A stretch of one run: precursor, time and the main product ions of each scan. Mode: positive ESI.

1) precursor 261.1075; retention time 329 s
107.0838 43
109.0369 49
129.0949 43
133.0944 45
137.0641 45
137.1292 45
139.9161 47
145.0970 39
159.1139 45
161.1291 59
187.1503 45
201.1658 37
203.1766 110
209.1533 41
216.0262 41
241.1986 39
243.2057 35
253.1189 39
259.1709 49
259.2770 25
261.1073 999

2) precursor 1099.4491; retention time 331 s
145.0994 134
157.0984 102
167.0807 91
169.0986 78
193.0987 129
205.1008 78
207.1121 82
243.1191 75
245.1382 84
273.1604 80
357.2170 112
417.2383 80
477.2592 82
619.2878 102
679.3081 102
680.3065 102
739.3234 104
778.3787 76
799.3504 95
800.3579 86
859.3781 166
919.3861 175
979.4140 160
1039.4387 99
1095.5148 203
1096.5099 110
1097.4945 78
1099.4576 999

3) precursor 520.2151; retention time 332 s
97.0636 53
105.0337 157
105.0684 59
128.1141 49
149.0592 999
150.0616 70
151.0647 66
157.0915 61
161.0937 70
163.0777 134
175.1120 72
183.1078 51
193.0845 250
201.1150 51
211.1361 64
213.0397 79
221.1122 51
222.1351 49
261.1121 59
273.0687 53
290.0968 53
293.0992 416
294.1018 95
315.1879 55
337.1274 106
389.3186 59
455.2378 55
517.3117 117

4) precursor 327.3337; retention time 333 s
105.0668 50
116.0596 24
125.0963 23
131.0858 23
153.0904 33
159.1189 24
165.0861 31
171.0984 36
173.1279 25
189.1119 35
193.1199 148
194.1237 23
195.1015 24
236.0940 28
249.1019 24
249.1773 39
257.1009 24
263.2226 24
285.2772 26
291.1934 116
295.2222 43
303.2991 26
309.2037 29
309.3033 30
310.3087 422
311.3131 157
325.2028 32
327.3348 999

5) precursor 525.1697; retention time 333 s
105.0353 595
109.1053 761
114.0635 571
123.0797 856
127.1169 571
159.1164 571
161.0962 999
234.0821 595
249.0423 595
259.1836 595
288.2361 571
289.1020 618
323.2404 713
358.7035 571
359.2534 571
413.1509 595
435.3235 595
461.8194 618
471.3496 571
473.3669 595
489.3134 713
489.3581 904
493.3016 666
505.3436 690
506.4992 951
507.3666 809
523.2734 713
523.3360 832

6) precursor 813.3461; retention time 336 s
115.0539 34
117.0680 34
118.0682 45
119.0834 36
143.0842 76
145.0985 70
164.1082 44
168.0952 45
185.1269 41
195.1159 57
196.1287 42
227.1243 54
251.1796 156
252.1787 63
311.2038 47
312.1963 36
393.2028 42
453.2177 52
453.2542 41
489.2877 35
513.2422 43
514.2429 68
514.2748 37
732.3543 50
733.3472 39
809.4048 39
810.4560 38
813.3524 999

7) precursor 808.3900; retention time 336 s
105.0704 204
117.0698 214
119.0840 162
131.0825 356
135.0767 194
154.0786 157
155.0834 178
167.0833 272
169.0996 214
171.1169 204
195.1200 309
199.1492 157
209.1330 178
251.1768 324
311.1949 157
349.1700 178
371.2151 288
372.2286 178
415.2207 167
431.2426 445
491.2618 523
492.2754 162
493.2670 157
731.3446 999
732.3442 434
733.3612 214
805.4470 157
808.3971 821

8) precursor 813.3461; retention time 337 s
105.0691 68
109.0701 68
117.0707 60
119.0835 71
121.0999 71
129.0670 92
141.0691 51
143.0878 59
155.0835 62
157.1021 54
169.0982 62
171.1134 52
181.0977 68
183.1148 57
184.1192 60
209.1296 63
251.1777 184
311.1989 95
312.1931 60
393.1983 128
432.2407 49
453.2164 70
513.2554 49
573.2688 70
633.2868 90
809.4280 49
811.4786 49
813.3498 999

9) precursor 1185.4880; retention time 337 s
131.0862 84
145.1025 62
195.1244 65
201.1264 57
247.1462 96
383.2309 75
623.3153 66
624.3240 57
645.2934 59
705.3118 67
765.3349 59
766.3442 67
826.3876 66
885.3887 102
886.4094 65
945.4052 168
946.4113 140
1005.4351 137
1006.4329 102
1065.4540 131
1066.4431 84
1066.4583 70
1067.4650 66
1125.4706 172
1127.4547 62
1181.5450 103
1182.5472 74
1185.4924 999

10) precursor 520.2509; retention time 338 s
105.0326 333
117.0894 286
121.1017 94
127.0721 79
146.0926 88
149.0220 299
163.0745 999
164.0788 264
189.1110 79
207.0635 220
221.1169 126
248.1960 91
249.1428 110
252.1362 75
312.1562 132
323.1538 138
324.1599 113
342.6801 79
365.1353 126
370.1435 75
371.2218 75
378.2651 97
380.1700 154
437.3073 94
467.3476 79
503.3298 82
504.3093 88
517.3765 82

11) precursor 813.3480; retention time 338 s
102.0664 80
105.0697 123
109.0971 98
117.0683 77
129.0674 152
131.0813 100
141.0692 164
143.0661 123
144.0959 80
145.0994 109
155.0849 77
165.0876 115
170.1038 80
203.0964 75
218.1940 89
222.1352 77
230.1535 75
251.1821 184
382.7328 95
453.2264 80
511.0872 80
562.2241 77
572.2198 86
574.2690 86
605.3593 109
731.1697 83
741.4956 80
813.3560 999

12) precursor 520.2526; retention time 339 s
105.0318 494
117.0900 304
118.0969 103
128.0601 95
149.0875 99
155.1414 115
163.0739 999
184.0651 99
221.1171 265
222.1199 107
239.1987 107
244.1470 107
248.1270 103
252.1456 95
265.1024 95
291.1610 91
322.1726 103
327.0873 91
331.1847 115
364.6738 115
372.6751 91
377.1886 126
427.1859 99
467.3088 142
487.3437 95
505.3545 103
507.4872 122
517.2680 91

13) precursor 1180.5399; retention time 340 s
121.0995 151
129.0701 151
135.0766 128
143.0835 133
169.1009 213
183.1075 133
185.1282 161
193.1045 241
219.1113 142
233.1304 194
243.1200 161
245.1277 232
283.1464 142
285.1590 128
383.2403 251
645.2849 147
825.3656 180
826.3956 142
885.3808 237
886.3926 175
945.3949 223
945.4172 156
1005.4224 275
1006.4252 199
1044.4686 133
1065.4454 511
1125.4602 275
1180.5349 999

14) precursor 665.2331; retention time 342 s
175.1111 83
185.0728 80
193.1626 80
197.1302 83
210.1149 87
235.1421 83
253.1223 87
265.1560 83
337.1016 746
338.1076 246
349.1996 128
351.1171 999
351.1882 121
352.1195 173
365.1312 121
366.1424 142
447.2704 83
465.2818 108
484.3220 83
502.1911 83
595.5964 104
605.3891 83
629.4042 83
629.4425 101
646.3281 80
648.3945 83
649.3980 83
663.3350 111

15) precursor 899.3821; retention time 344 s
91.0534 42
93.0667 41
115.0543 39
117.0653 44
128.0617 37
133.0623 40
143.0833 48
155.0920 37
169.0950 39
179.0853 77
181.0957 54
182.1033 42
183.1157 46
191.0819 40
193.0959 37
195.1194 44
207.1191 51
223.1456 53
277.1929 59
278.1952 73
337.2126 76
338.2169 37
372.3288 39
397.2295 59
419.2156 38
539.2576 94
895.4438 37
899.3878 999

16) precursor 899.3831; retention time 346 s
91.0536 42
121.1007 58
169.1023 51
185.0943 60
195.1120 52
202.1257 42
207.1168 69
221.1318 48
223.1461 55
230.1204 40
235.1442 54
277.1932 58
278.1979 55
311.1945 63
337.2163 115
398.2390 49
419.2171 54
479.2330 75
480.2333 63
517.2906 48
539.2623 63
560.2789 48
599.2759 100
818.3857 42
895.4327 46
896.4481 49
897.4306 43
899.3842 999

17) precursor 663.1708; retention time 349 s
109.0683 65
121.0597 54
125.0652 59
165.1207 56
183.1222 63
185.0753 56
199.0984 59
243.9326 54
278.1601 59
306.2061 65
308.1819 56
315.2160 54
316.1310 56
329.1977 68
335.2239 124
337.1050 999
338.1057 239
346.7070 54
346.8403 65
362.2139 56
365.1334 84
366.1237 56
437.2836 56
452.2711 56
484.2251 56
495.5960 61
634.3636 56
661.3416 115

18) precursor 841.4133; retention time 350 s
148.0625 47
201.1120 47
222.1352 57
227.1623 47
238.0349 43
251.1302 43
265.1391 45
267.1550 47
273.1595 48
307.2371 50
310.3289 45
324.1707 43
337.0979 53
363.1911 55
445.7687 48
530.7942 47
546.3335 48
567.3629 45
588.3114 43
594.3256 47
601.3306 43
602.3402 48
623.3157 53
656.2523 43
737.2034 47
807.5179 78
839.4585 45
841.4225 999

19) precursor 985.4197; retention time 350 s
105.0683 54
107.0831 51
111.0787 60
117.0679 46
129.0708 84
141.0665 55
143.0850 56
147.1189 46
157.0975 47
178.0781 60
185.1280 55
199.1126 50
204.0911 49
205.1007 46
207.1208 46
219.1113 54
221.1294 64
363.2316 67
364.2346 51
423.2567 74
505.2534 46
625.3019 67
685.3110 59
806.3520 64
904.4135 60
981.4516 67
982.4816 51
985.4243 999

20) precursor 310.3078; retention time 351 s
93.0711 32
97.0617 30
107.0489 32
111.1124 30
115.0766 30
133.0794 32
135.1154 65
149.1314 47
153.0344 32
173.0964 32
203.1418 34
239.2415 37
249.0928 32
251.2028 34
257.1884 54
258.1830 33
273.1868 34
274.1857 36
275.1973 39
277.2183 47
280.2991 120
281.2978 52
291.1929 40
292.2918 66
293.2078 47
293.2922 43
308.1648 34
310.3086 999

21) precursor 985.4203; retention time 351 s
105.0661 60
117.0701 49
121.0970 55
131.0821 45
145.1000 47
156.0865 44
167.0866 61
169.0994 76
183.1165 68
193.1000 46
219.1212 62
221.1282 51
235.1422 45
247.1480 58
303.2134 99
304.2142 54
328.3202 60
363.2335 82
364.2259 45
505.2648 64
565.2771 61
566.2722 45
625.2955 69
685.3109 61
686.3326 107
745.3447 63
982.4774 48
985.4258 999

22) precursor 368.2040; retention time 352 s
101.0577 84
105.0326 217
111.0443 44
157.0862 32
177.0901 999
178.0917 123
229.1425 91
230.1463 42
365.1448 42
366.1388 203

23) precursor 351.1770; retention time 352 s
101.0567 35
105.0328 230
123.0443 55
151.1045 35
157.0829 52
174.1312 32
177.0901 999
178.0929 112
229.1427 115
261.1272 30
317.2458 30
331.1778 39
335.2607 45
349.1866 38
349.2280 39

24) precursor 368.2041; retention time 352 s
105.0320 118
123.0458 48
129.0871 37
149.0609 57
157.0800 50
177.0901 999
178.0939 146
229.1417 101
279.1460 32
293.1764 43
365.1347 41
366.1380 314

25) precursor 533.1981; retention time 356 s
99.0837 69
105.0318 200
127.0699 61
151.1411 63
160.9903 61
163.0728 195
163.1087 66
176.0568 79
197.0173 103
219.0318 66
227.1614 66
291.2392 69
359.0707 63
359.1745 63
360.8646 74
362.1270 999
363.1309 216
375.1896 69
389.1893 61
419.7400 84
424.2203 66
445.0972 61
465.2355 61
503.1365 298
504.1371 232
520.2612 63
531.2886 108
531.3599 237

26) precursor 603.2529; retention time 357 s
154.0957 82
172.0985 76
182.0155 72
201.1629 76
225.1529 85
227.1412 69
227.1621 104
261.1079 574
261.1784 69
262.1144 167
263.1227 76
265.1713 69
286.1819 72
295.1579 69
295.2228 79
337.1006 139
365.1330 999
366.1365 158
381.8269 76
413.2156 72
415.1132 79
419.8987 95
485.9373 79
496.8407 76
515.8173 72
566.3564 82
566.3942 79
601.3485 95

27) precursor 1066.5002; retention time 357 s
105.0669 159
117.0671 183
131.0835 207
133.0974 192
155.0840 192
159.1164 216
169.0932 250
179.0849 139
197.1274 168
207.1126 178
209.1331 163
221.1297 168
249.1593 207
261.1639 144
329.2238 274
389.2523 216
390.2495 245
447.2556 192
449.2648 163
604.3176 144
711.3377 163
739.4057 149
831.3724 144
929.4327 159
952.4346 149
989.4639 423
990.4497 192
1066.4987 999

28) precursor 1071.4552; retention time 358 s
105.0693 43
117.0673 56
119.0807 47
145.1000 41
171.1125 47
183.1172 44
205.1038 62
207.1134 55
209.1318 44
225.1620 43
232.1273 42
247.1516 78
329.2216 78
390.2533 58
449.2754 56
531.2740 45
591.2957 85
592.2911 83
652.3185 45
711.3400 90
771.3585 79
831.3807 73
891.3777 87
892.4155 48
990.4535 50
1067.5094 61
1068.5065 125
1071.4645 999

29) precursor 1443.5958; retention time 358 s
116.0704 90
117.0621 102
149.0997 106
187.0714 102
197.1168 98
237.1247 94
285.1706 124
329.1762 143
379.2325 98
469.1890 102
522.3090 117
761.3683 113
1143.4989 121
1203.5149 136
1204.5326 102
1263.5406 241
1264.5544 230
1323.5569 320
1324.5548 309
1325.5726 162
1383.5867 400
1384.5730 256
1385.5968 94
1386.5807 98
1439.6281 155
1440.6637 336
1441.6339 132
1443.6030 999

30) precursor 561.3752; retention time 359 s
95.0857 84
121.0624 102
133.0844 144
147.0788 120
165.0893 114
177.1164 75
189.1657 72
233.1910 99
234.1887 93
277.2149 96
278.2200 78
368.2632 75
395.2095 75
400.2331 75
495.2593 111
499.2827 120
524.3325 72
539.2837 84
541.8166 108
552.8628 431
553.3674 302
554.3594 72
555.3416 111
557.4636 72
559.3224 176
559.3656 108
559.4447 78
561.3777 999

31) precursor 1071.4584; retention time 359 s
119.0834 82
129.0681 88
131.0849 91
144.0858 77
145.0947 68
147.1126 72
181.1011 86
193.0990 133
197.1263 68
221.1271 86
223.1433 100
267.1663 82
329.2217 77
389.2474 126
651.3245 112
668.6099 72
711.3463 79
771.3624 144
772.3359 84
831.3691 168
832.3985 91
891.3931 75
892.4300 112
990.4786 107
1066.4957 77
1067.5143 82
1068.5143 88
1071.4601 999

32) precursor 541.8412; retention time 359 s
121.0643 122
133.0853 114
144.0763 68
147.0828 92
164.1005 59
167.1144 63
177.1099 129
233.1872 120
243.1556 105
261.1095 81
275.1949 68
276.1579 61
319.2248 66
353.2310 61
413.2239 61
488.2765 90
497.2950 59
509.9934 107
530.8511 116
530.9957 66
531.3572 199
531.8527 98
532.3549 131
533.3274 79
533.8319 188
539.3651 516
539.8664 459
541.8436 999

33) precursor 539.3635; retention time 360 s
102.0705 81
119.0517 87
125.0964 101
133.0843 283
144.0763 79
177.1110 98
233.1905 264
248.2024 76
267.1630 79
277.2106 123
291.1578 76
295.6941 84
299.1729 79
326.2071 81
330.3369 90
337.1100 101
338.1078 95
472.7228 79
476.3104 98
478.2634 76
521.3553 87
523.3556 112
530.8542 306
531.8635 98
533.3364 98
533.8475 87
537.2252 87
539.3655 999

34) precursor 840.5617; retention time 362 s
93.0667 49
113.0552 79
121.0636 153
121.1018 55
125.0587 51
133.0830 62
141.0709 51
147.1158 49
149.0889 66
191.1067 51
201.0898 53
217.1147 51
219.1057 49
233.1899 198
283.1364 53
285.1674 57
383.7177 51
448.7373 55
449.3229 53
495.3351 60
522.1407 64
548.7715 55
592.6548 51
654.8069 55
823.5234 134
824.5404 64
838.5247 77
840.5643 999

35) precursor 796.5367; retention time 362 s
118.0797 40
119.0891 34
121.0620 65
123.1142 33
134.1010 31
163.0758 32
165.0891 42
171.0439 32
191.0875 32
233.1893 93
257.1427 34
275.1347 40
276.0655 33
277.2141 54
309.2152 40
323.1106 32
363.1723 40
365.1349 44
375.2060 34
397.2320 33
405.1526 32
520.0303 34
567.2955 50
582.3568 34
735.4935 34
779.5227 98
780.5245 145
796.5399 999

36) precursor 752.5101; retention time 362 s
93.0322 27
117.0679 44
121.0658 35
122.0657 32
125.0950 26
131.0677 50
133.0847 40
135.0766 27
147.0788 40
160.9879 27
171.1156 29
177.0899 43
233.1902 114
255.1539 26
277.2070 67
365.1391 26
366.1318 37
394.7039 27
407.2041 26
427.2685 29
454.2291 50
465.9736 35
467.8854 33
514.7383 27
623.3693 57
643.3040 27
735.4852 90
752.5129 999

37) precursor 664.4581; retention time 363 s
105.0341 34
362.1198 34
365.1349 999
366.1378 350
493.2536 31
647.4401 64
664.4609 293

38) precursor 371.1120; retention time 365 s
105.0329 999
106.0368 145
133.0784 58
148.9881 64
149.9872 45
163.0742 850
164.0786 68
177.0634 56
191.0008 68
203.0115 47
209.0125 47
236.0026 58
252.0132 49
253.0158 100
283.2617 58
284.2749 47
293.0358 49
295.0455 68
298.9921 49
309.0933 105
310.0964 66
311.0529 75
313.0522 75
351.2794 47
361.0384 47
368.1401 87
369.1119 90
371.1132 738

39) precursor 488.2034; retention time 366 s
105.0320 146
106.0356 48
177.0893 60
178.0955 34
226.0850 36
257.0688 148
275.0793 231
281.0993 48
317.1315 999
318.1347 99
385.1182 69
457.1736 215
458.1751 75

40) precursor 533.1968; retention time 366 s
105.0322 127
163.0733 156
319.0483 45
362.1271 999
363.1298 150
364.1211 36
381.0988 97
399.1108 128
400.1144 38
503.1341 227
504.1425 92
521.1410 38

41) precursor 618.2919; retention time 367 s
101.0566 66
105.0304 87
109.1033 59
123.1185 56
124.0424 56
129.0543 56
133.0990 56
143.0781 56
163.0706 94
165.0876 56
177.0877 59
179.0903 56
257.0704 56
265.1844 56
277.2205 61
284.1375 74
295.1405 61
298.1504 59
317.1307 168
319.1430 56
349.1697 71
447.2054 66
448.7877 64
450.2039 61
523.3951 61
609.3135 59
616.5787 61
618.2955 999

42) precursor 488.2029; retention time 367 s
105.0332 141
106.0357 62
111.0432 38
163.0742 66
164.0776 49
177.0884 71
185.0727 39
221.9621 64
226.0850 73
233.1554 41
239.9716 57
257.0689 193
275.0800 176
276.0837 49
313.2723 85
314.2738 55
317.1316 999
318.1339 127
319.1345 56
338.0424 130
339.0446 57
347.1331 43
379.1104 42
380.1140 49
439.1735 46
457.1735 255
458.1789 127
459.1817 57

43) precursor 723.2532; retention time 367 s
381.1084 999
382.1125 253
383.1070 142
384.1096 67

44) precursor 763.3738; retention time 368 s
105.0302 38
139.0755 31
146.9773 65
156.0765 32
163.0722 44
203.0436 42
221.0540 104
229.1623 30
258.0807 30
260.0519 31
277.1168 30
321.1423 60
365.1339 126
377.1138 46
413.2077 31
418.2668 36
419.0661 37
421.0649 31
421.2304 999
422.2352 188
424.2555 37
427.0993 43
435.0841 61
436.0862 37
437.0864 47
445.2860 32
763.3698 35

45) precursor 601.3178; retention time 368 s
101.0592 72
111.0435 142
112.0450 27
129.0548 59
150.9871 29
159.1115 27
164.0776 29
175.0821 28
201.1112 280
202.1137 58
221.1555 27
255.1601 46
257.2669 26
261.1079 46
303.1144 27
304.6740 32
310.1433 26
329.2087 29
343.1535 28
362.1245 69
365.1345 243
366.1378 138
401.2184 52
434.2359 43
445.2105 27
456.0813 37
457.0851 56
601.3223 999

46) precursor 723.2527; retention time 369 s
365.1329 80
381.1081 999
382.1123 289
383.1072 114
384.1111 53

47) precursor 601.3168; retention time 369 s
101.0572 92
105.0343 34
111.0422 114
129.0571 41
132.0710 34
157.1214 34
191.1038 52
201.1102 374
202.1112 60
219.2083 41
237.1584 36
245.1266 38
249.1334 39
251.0891 42
255.1749 42
261.1069 78
264.2397 41
269.1750 39
291.1983 38
301.0444 42
301.1134 39
301.1962 42
365.1317 929
366.1360 276
401.2129 65
429.2307 36
551.8212 36
601.3226 999

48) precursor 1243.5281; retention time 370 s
119.0885 65
145.0998 100
193.0998 70
211.1419 68
249.1616 56
301.1943 67
381.2552 116
399.1746 68
501.2909 79
621.3441 61
704.3412 70
763.3589 60
823.3738 61
883.4133 100
944.4371 67
1003.4617 118
1004.4552 68
1005.4835 61
1063.4739 68
1064.4720 104
1123.4913 258
1124.4855 176
1183.5138 144
1184.5114 130
1185.5326 77
1239.5916 116
1240.5680 61
1243.5365 999

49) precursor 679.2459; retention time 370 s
337.1030 309
338.1079 127
365.1336 999
366.1362 253
367.1362 40
368.1494 33
677.4182 36

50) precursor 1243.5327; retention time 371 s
169.1010 103
205.1007 101
207.1123 72
271.1422 92
273.1605 72
334.1874 79
441.2809 77
561.3292 74
622.3494 70
681.3708 70
703.3469 77
823.3911 101
944.4280 81
1003.4451 94
1004.4562 72
1063.4707 170
1064.4797 127
1123.5085 140
1124.4833 197
1125.5018 111
1183.5095 223
1184.5226 120
1238.5714 81
1239.5695 103
1240.5690 153
1241.5365 72
1241.5985 79
1243.5359 999

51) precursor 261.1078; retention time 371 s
93.0686 59
99.0836 56
105.0710 80
111.0452 56
113.0551 68
121.0995 80
133.0966 56
137.0943 62
137.1292 71
147.1123 59
177.1705 74
186.1154 56
187.1095 56
229.0659 62
241.1121 77
241.1831 59
243.2160 83
245.2245 103
259.0973 59
259.1261 65
261.1078 999

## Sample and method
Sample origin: Homo sapiens
MS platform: maXis
Material: skin swab
Title: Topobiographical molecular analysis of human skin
